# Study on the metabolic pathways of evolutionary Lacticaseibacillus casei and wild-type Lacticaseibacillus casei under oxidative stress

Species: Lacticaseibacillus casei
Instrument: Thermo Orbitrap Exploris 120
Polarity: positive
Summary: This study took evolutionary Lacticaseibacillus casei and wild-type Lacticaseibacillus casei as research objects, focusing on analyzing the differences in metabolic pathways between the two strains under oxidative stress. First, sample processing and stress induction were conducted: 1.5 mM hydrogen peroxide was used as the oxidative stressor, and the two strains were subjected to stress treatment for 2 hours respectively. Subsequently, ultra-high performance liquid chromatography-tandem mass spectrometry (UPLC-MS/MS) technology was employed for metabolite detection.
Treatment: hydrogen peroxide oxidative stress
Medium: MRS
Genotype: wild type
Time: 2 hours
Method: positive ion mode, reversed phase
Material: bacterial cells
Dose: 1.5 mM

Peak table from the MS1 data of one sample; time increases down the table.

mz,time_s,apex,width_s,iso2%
175.108,42,1.5e7,3,-
170.081,42,1.3e7,2,-
201.087,42,1.0e7,2,-
230.186,42,8.6e6,2,-
364.065,42,5.9e6,2,-
137.046,42,5.0e6,5,-
486.231,42,4.7e6,2,-
231.097,42,4.6e6,2,-
294.119,42,3.5e6,2,-
402.199,42,3.1e6,2,-
542.257,42,2.7e6,2,-
360.188,42,2.6e6,2,-
429.209,42,2.4e6,2,-
473.715,42,2.3e6,2,-
599.279,42,2.3e6,1,-
476.198,42,2.2e6,1,-
412.717,42,2.1e6,2,-
405.197,42,2.1e6,1,-
687.295,42,2.0e6,2,-
217.082,42,2.0e6,3,-
303.167,43,4.6e6,2,-
470.236,43,4.4e6,4,-
227.103,43,3.0e6,2,-
490.214,43,3.0e6,3,-
171.076,43,2.4e6,3,-
491.213,43,2.0e6,2,-
264.661,43,3.3e6,2,-
568.273,43,2.3e6,3,-
237.134,43,3.1e6,3,-
176.122,44,3.5e6,7,-
309.166,44,3.0e6,8,-
213.123,44,8.4e6,2,-
158.092,44,8.2e6,2,-
304.151,44,2.9e6,3,-
422.250,44,2.6e6,2,-
100.076,45,1.2e7,1,-
166.053,45,8.7e6,4,-
315.166,45,7.6e6,4,-
342.140,45,5.4e6,5,-
365.106,45,3.8e6,3,-
234.097,45,3.5e6,5,-
332.967,45,2.4e6,3,-
194.118,45,2.2e6,3,-
252.108,45,4.0e6,4,-
182.048,46,3.7e6,5,-
344.134,46,6.1e6,5,-
260.160,46,4.4e6,3,-
427.017,46,2.7e6,5,25
100.076,46,1.3e7,2,-
230.990,46,1.3e7,3,7
426.009,46,2.7e6,7,-
437.973,47,3.6e6,5,-
124.039,48,7.9e6,5,-
242.982,48,4.6e6,6,-
325.043,48,4.2e6,3,-
321.172,48,2.8e6,5,-
384.206,48,2.5e6,4,-
246.145,49,3.2e6,6,-
287.980,49,5.1e6,6,-
226.155,51,1.0e7,10,-
110.020,51,4.7e6,8,-
81.521,51,3.0e6,6,-
111.020,52,2.9e6,7,-
233.982,52,2.8e6,6,-
98.512,53,6.8e6,9,-
172.977,53,3.0e6,5,-
317.146,53,2.0e6,6,15
208.616,54,2.8e6,2,-
98.984,54,9.8e6,4,-
81.521,54,2.2e6,3,-
324.059,55,1.2e7,2,-
90.055,55,1.1e7,4,-
112.051,55,3.5e6,2,-
99.512,55,2.2e6,7,-
136.062,55,1.4e7,1,-
182.985,55,4.9e6,7,-
141.959,55,4.5e6,7,-
158.961,55,3.8e6,4,-
90.507,55,3.2e6,8,-
186.956,55,2.0e6,4,-
113.964,55,1.9e6,7,-
152.057,55,9.7e6,3,-
264.108,55,3.0e6,2,-
244.093,55,4.1e6,3,-
375.151,55,2.5e6,2,-
305.134,56,3.8e6,1,-
217.129,56,3.8e6,2,-
274.187,56,2.9e6,2,-
248.124,56,2.8e6,2,-
310.113,56,6.4e6,1,-
203.103,56,5.6e6,2,-
146.092,56,3.9e6,1,-
260.124,56,2.7e6,2,-
349.054,56,2.2e6,2,-
228.098,56,2.2e6,2,-
233.113,56,5.8e6,2,-
200.619,56,5.3e6,2,-
130.097,56,4.9e6,2,-
291.479,56,4.6e6,2,-
195.123,56,3.8e6,2,-
373.172,56,3.6e6,2,-
319.161,56,3.5e6,2,-
144.605,56,3.0e6,2,-
391.146,56,2.7e6,2,-
432.172,56,2.5e6,2,-
242.150,56,2.4e6,3,-
333.141,56,2.3e6,2,-
145.109,56,2.3e6,2,-
164.092,56,2.2e6,2,-
670.091,56,2.0e6,2,-
373.925,56,1.9e6,2,-
330.060,57,1.5e7,2,-
286.151,57,1.4e7,2,10
129.066,57,1.4e7,2,-
210.061,57,1.4e7,2,-
301.151,57,1.3e7,2,-
262.139,57,1.3e7,2,-
388.183,57,1.2e7,2,-
231.097,57,1.2e7,2,12
307.033,57,1.1e7,2,-
246.145,57,1.1e7,2,-
245.077,57,1.1e7,2,-
258.109,57,1.0e7,2,-
303.166,57,1.0e7,2,-
193.034,57,9.8e6,2,-
147.029,57,9.1e6,2,-
343.161,57,8.9e6,2,-
116.071,57,8.8e6,5,-
420.172,57,8.4e6,2,-
274.092,57,8.3e6,2,-
171.076,57,7.9e6,2,-
574.247,57,7.6e6,2,-
310.176,57,7.5e6,1,-
430.193,57,7.1e6,2,-
332.075,57,7.1e6,2,-
159.113,57,7.0e6,2,-
189.123,57,7.0e6,2,-
176.092,57,6.7e6,2,-
446.188,57,6.6e6,2,-
217.082,57,6.5e6,2,-
259.129,57,6.5e6,2,-
228.145,57,6.3e6,2,-
331.161,57,6.2e6,2,-
213.016,57,6.1e6,2,-
272.640,57,6.0e6,2,-
560.231,57,5.8e6,2,-
556.092,57,5.7e6,2,-
522.187,57,5.7e6,2,-
230.186,57,5.4e6,2,-
445.204,57,5.3e6,2,-
208.064,57,5.3e6,2,-
317.218,57,5.3e6,2,-
521.221,57,5.1e6,2,-
334.161,57,5.0e6,2,-
307.083,57,4.8e6,2,-
354.097,57,4.8e6,2,-
347.229,57,4.6e6,2,-
174.112,57,4.5e6,3,-
519.205,57,4.4e6,2,-
227.066,57,4.3e6,2,-
372.188,57,4.1e6,3,-
347.156,57,4.1e6,3,-
321.093,57,4.1e6,1,-
462.183,57,4.0e6,2,-
167.110,57,4.0e6,2,-
376.183,57,3.9e6,2,-
333.213,57,3.8e6,2,-
189.098,57,3.8e6,1,-
289.151,57,3.7e6,2,-
144.066,57,3.7e6,2,-
688.102,57,3.6e6,2,-
162.076,57,3.6e6,2,-
247.140,57,3.5e6,2,-
436.714,57,3.4e6,1,-
343.173,57,3.4e6,2,-
404.177,57,3.4e6,2,-
268.103,57,3.4e6,2,-
260.197,57,3.3e6,2,-
169.061,57,3.2e6,2,-
139.003,57,3.2e6,2,-
416.196,57,3.2e6,2,-
358.172,57,3.1e6,2,-
303.203,57,3.0e6,2,-
363.151,57,2.9e6,3,-
255.461,57,2.9e6,2,-
238.618,57,2.8e6,2,-
250.128,57,2.8e6,2,-
263.653,57,2.7e6,3,-
274.140,57,2.7e6,2,-
515.138,57,2.6e6,2,-
356.691,57,2.6e6,2,-
178.600,57,2.5e6,1,-
166.121,57,2.4e6,2,-
216.123,57,2.4e6,3,-
189.087,57,2.4e6,2,-
158.154,57,2.4e6,2,-
352.664,57,2.2e6,2,-
434.189,57,2.2e6,2,-
493.178,57,2.2e6,2,-
188.116,57,2.2e6,3,-
166.072,57,2.2e6,2,-
157.097,57,2.2e6,1,-
381.151,57,2.2e6,1,-
435.172,57,2.2e6,2,-
409.185,57,2.2e6,2,-
263.124,57,2.1e6,1,-
302.135,57,2.1e6,2,-
176.055,57,2.1e6,1,-
198.076,57,2.1e6,1,-
418.193,57,2.0e6,2,-
415.193,57,2.0e6,3,-
335.145,57,2.0e6,2,-
437.973,57,1.4e7,3,-
244.129,57,1.4e7,2,-
175.024,57,1.1e7,2,-
245.113,57,5.9e6,4,-
249.145,57,5.6e6,2,-
320.145,57,4.9e6,3,-
277.085,57,4.9e6,1,-
174.118,57,4.7e6,2,-
216.626,57,3.9e6,2,-
397.220,57,3.0e6,2,-
257.142,57,3.0e6,2,-
157.013,57,2.9e6,2,-
308.021,57,2.9e6,2,-
410.183,57,2.9e6,2,-
538.217,57,2.7e6,2,-
212.008,57,2.5e6,2,-
163.595,57,2.4e6,2,-
517.225,57,2.3e6,2,-
209.126,57,2.2e6,2,-
472.215,57,2.2e6,2,-
602.242,57,2.1e6,4,-
333.177,57,2.1e6,2,-
331.209,57,2.1e6,3,-
217.118,57,1.4e7,4,-
227.103,57,6.7e6,3,-
269.161,57,3.2e6,3,-
337.160,57,2.8e6,4,-
256.645,57,2.7e6,2,-
351.176,57,2.0e6,5,-
285.653,57,1.2e7,3,-
287.980,57,1.0e7,3,17
153.041,57,7.0e6,2,-
476.199,57,6.5e6,2,-
427.709,57,3.4e6,2,-
335.977,57,2.2e6,3,-
359.156,57,2.2e6,6,-
374.108,57,1.9e6,2,-
158.092,58,1.2e7,2,-
230.114,58,4.6e6,2,-
568.023,58,2.7e6,1,-
322.077,58,2.6e6,2,-
188.121,58,2.6e6,2,-
233.150,58,2.4e6,3,-
236.116,58,2.1e6,2,-
361.172,58,9.7e6,2,-
136.076,58,9.1e6,3,-
375.996,58,7.3e6,2,18
282.118,58,4.3e6,3,-
331.663,58,3.7e6,2,-
338.182,58,3.3e6,2,-
558.252,58,3.0e6,3,-
303.145,58,2.5e6,2,-
329.182,58,2.4e6,2,-
102.091,58,2.0e6,3,-
505.039,58,4.8e6,2,-
147.594,58,3.4e6,2,-
180.136,58,2.2e6,2,-
219.134,59,8.2e6,2,-
294.181,59,3.5e6,2,-
289.139,59,3.5e6,2,-
330.998,59,2.7e6,2,-
113.035,59,1.1e7,1,-
442.054,59,4.1e6,1,17
359.017,59,3.3e6,2,-
633.074,59,2.9e6,1,-
275.171,59,8.2e6,2,-
116.071,59,7.8e6,5,-
104.071,59,6.8e6,6,-
486.231,59,6.6e6,3,-
271.001,59,6.0e6,2,12
229.975,59,5.9e6,3,-
313.012,59,5.0e6,2,-
74.096,59,4.9e6,1,-
361.245,59,2.6e6,1,-
258.145,59,2.3e6,2,-
245.077,59,9.5e6,2,-
314.092,59,2.8e6,2,-
113.035,60,1.1e7,1,-
133.515,60,4.2e6,3,-
216.098,60,2.0e6,2,-
90.055,60,1.3e7,7,-
331.198,60,4.5e6,2,-
283.129,60,3.9e6,2,-
375.223,60,2.9e6,2,-
237.135,60,1.1e7,2,-
297.108,60,7.7e6,2,-
322.143,60,6.2e6,3,-
326.124,60,5.0e6,3,-
414.198,60,4.6e6,5,-
188.116,60,4.2e6,2,-
345.225,60,3.3e6,2,-
389.240,60,3.1e6,2,-
408.198,60,2.0e6,6,-
173.116,60,6.1e6,2,-
501.231,60,4.1e6,4,-
485.309,61,2.5e6,2,-
348.071,61,1.4e7,3,-
306.167,61,5.7e6,3,-
526.262,61,4.9e6,2,-
491.210,61,4.6e6,2,-
231.631,61,2.5e6,3,-
99.512,61,2.1e6,7,-
345.177,61,9.1e6,2,-
472.204,61,8.7e6,2,-
262.140,61,7.9e6,2,-
212.103,61,5.2e6,2,-
405.198,61,4.5e6,2,-
491.757,61,3.0e6,2,-
328.174,62,6.4e6,3,-
289.151,62,5.4e6,2,-
188.121,62,3.1e6,2,-
180.136,62,3.0e6,2,-
107.599,62,2.9e6,2,-
462.220,62,2.0e6,2,-
269.161,62,4.5e6,3,-
90.507,62,3.5e6,6,-
190.071,62,2.8e6,2,-
252.132,62,2.7e6,3,-
362.156,62,2.0e6,2,-
456.208,62,2.0e6,2,-
98.512,62,8.3e6,6,-
362.086,62,4.2e6,2,-
111.020,62,3.4e6,6,-
171.113,62,3.1e6,2,-
261.090,62,2.8e6,3,-
200.103,62,2.7e6,3,-
113.964,62,2.0e6,6,-
304.150,62,1.3e7,2,11
184.618,62,2.2e6,3,-
236.150,63,1.3e7,3,-
303.166,63,6.7e6,2,-
451.711,63,5.2e6,2,-
554.305,63,4.4e6,1,-
180.124,63,2.2e6,2,-
442.165,63,2.0e6,2,-
254.161,63,1.5e7,4,-
574.247,63,1.2e7,3,7
412.171,63,6.4e6,2,-
183.079,63,5.2e6,2,-
471.293,63,5.2e6,2,-
558.750,63,4.9e6,2,-
542.186,63,3.6e6,2,-
375.187,63,3.4e6,2,-
424.172,63,3.3e6,2,-
517.226,63,3.2e6,4,-
447.220,63,2.6e6,2,-
439.182,63,2.1e6,2,-
147.044,63,8.9e6,2,-
119.049,63,5.5e6,2,-
317.494,63,2.6e6,2,-
363.155,63,2.3e6,2,-
315.655,64,7.1e6,2,-
689.274,64,6.9e6,3,-
334.161,64,5.7e6,2,-
268.104,64,4.5e6,2,-
429.209,64,3.0e6,3,-
333.177,64,2.6e6,4,-
319.161,64,2.0e6,2,-
123.044,64,1.3e7,2,-
440.166,64,7.6e6,2,-
194.139,64,5.9e6,2,-
361.172,64,4.9e6,2,-
231.098,64,3.7e6,3,-
252.073,64,2.9e6,2,-
331.234,64,2.7e6,2,-
391.527,64,2.6e6,3,-
417.246,64,2.2e6,2,-
314.171,64,2.1e6,3,-
201.627,64,5.5e6,2,-
173.116,64,4.8e6,2,-
188.116,64,4.1e6,2,-
489.231,64,3.1e6,2,-
201.087,64,3.0e6,2,-
102.103,64,2.8e6,2,-
230.102,64,2.3e6,2,-
131.118,64,2.2e6,2,-
706.253,64,2.0e6,2,-
372.188,64,1.3e7,4,-
306.166,64,9.2e6,2,-
300.144,64,6.9e6,2,-
345.225,64,6.0e6,2,-
176.092,64,5.2e6,2,-
542.257,64,3.8e6,3,-
161.597,64,3.8e6,2,-
286.151,64,3.6e6,2,-
422.214,64,2.8e6,2,-
290.135,64,2.6e6,2,-
81.521,64,2.6e6,6,-
